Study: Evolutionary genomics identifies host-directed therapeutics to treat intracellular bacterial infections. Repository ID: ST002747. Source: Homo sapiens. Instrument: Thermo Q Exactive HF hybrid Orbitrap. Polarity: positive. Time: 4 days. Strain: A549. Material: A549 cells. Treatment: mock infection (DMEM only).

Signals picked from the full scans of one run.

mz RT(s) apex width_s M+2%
268.1040 23 1.0e6 1 -
337.2348 25 1.2e6 3 -
422.1645 25 1.6e6 2 -
309.1307 25 1.1e6 5 -
362.9262 25 9.1e6 2 -
498.9012 25 7.6e6 2 -
566.8887 25 5.1e6 2 -
359.2402 25 4.2e6 2 2
294.9388 25 3.6e6 2 -
634.8762 25 3.2e6 2 -
702.8635 25 2.3e6 2 -
305.1570 25 1.9e6 2 -
770.8509 25 1.7e6 2 -
906.8258 25 1.5e6 2 -
838.8383 25 1.5e6 2 -
302.2186 25 1.4e6 2 -
242.9254 25 1.1e6 2 -
353.1570 25 1.1e6 2 -
974.8131 25 9.2e5 2 -
446.8877 25 7.9e5 2 -
1042.8003 25 7.2e5 2 -
261.1308 26 7.9e6 2 -
277.1048 26 1.3e6 2 -
317.1378 26 1.1e6 2 -
375.2142 26 1.0e6 2 -
261.1116 26 4.6e6 3 -
239.1489 26 2.8e6 6 -
322.1736 26 8.1e5 3 -
277.0856 26 7.7e5 2 -
485.3586 27 4.7e6 2 7
243.1829 27 4.4e6 2 -
225.1209 27 1.6e6 3 -
260.1152 27 9.7e5 4 -
316.2119 27 4.3e6 3 -
231.1203 27 1.4e6 4 -
239.1368 27 1.4e6 3 -
324.1893 27 1.3e6 3 -
259.1054 27 9.7e5 3 -
338.2049 28 3.2e6 3 -
352.2205 28 1.9e6 2 -
354.1788 28 1.6e6 3 -
267.1678 28 1.3e6 3 -
245.1360 28 1.2e6 3 -
287.0890 28 1.2e6 2 -
251.1254 28 1.1e6 3 -
299.0891 28 9.1e5 3 -
243.1204 28 7.8e5 3 -
259.1152 28 7.7e5 3 -
368.1944 28 7.4e5 2 -
372.1895 28 7.4e5 2 -
345.1311 28 2.2e6 3 -
259.1516 28 1.8e6 3 -
281.1836 28 1.8e6 2 -
271.1152 28 1.5e6 3 -
327.1413 28 1.2e6 3 -
357.1311 28 1.1e6 3 -
415.3028 28 9.8e5 3 -
311.1467 28 9.3e5 4 -
223.1541 28 8.9e5 3 -
267.1203 28 8.8e5 3 -
269.1362 28 8.7e5 3 -
287.1465 28 8.4e5 3 -
315.1678 28 8.4e5 2 -
279.1203 28 8.1e5 3 -
300.1988 28 6.8e6 3 -
329.1570 28 4.8e6 3 5
271.1516 28 2.5e6 3 -
317.1740 28 2.4e6 3 -
341.1570 28 1.7e6 3 -
259.2016 28 1.2e6 3 -
381.1886 28 1.0e6 8 -
455.2257 28 1.0e6 6 -
323.1465 28 9.9e5 4 -
339.1414 28 9.8e5 3 -
345.1515 28 9.7e5 3 -
285.1312 28 9.7e5 3 -
292.1444 28 7.6e5 3 -
295.1152 28 7.5e5 3 -
337.1254 28 7.5e5 3 -
434.7802 29 3.2e6 3 -
567.3643 29 2.2e6 3 -
397.1835 29 1.3e6 6 -
245.1860 29 1.3e6 3 -
302.1961 29 1.3e6 3 -
403.1940 29 1.1e6 3 -
313.1622 29 1.0e6 6 -
585.3752 29 8.8e5 3 -
415.1942 29 8.3e5 3 -
406.7750 29 8.2e5 2 -
316.1771 29 7.9e5 3 -
526.3615 29 4.8e6 4 -
351.2433 29 1.6e6 4 -
240.1806 29 1.5e6 5 -
456.7934 29 1.1e6 4 -
249.1697 29 8.8e5 3 -
362.7590 29 8.0e5 3 -
352.2329 30 2.7e6 3 -
296.2432 30 2.5e6 3 -
768.5372 30 2.4e6 3 11
364.2332 30 1.7e6 6 -
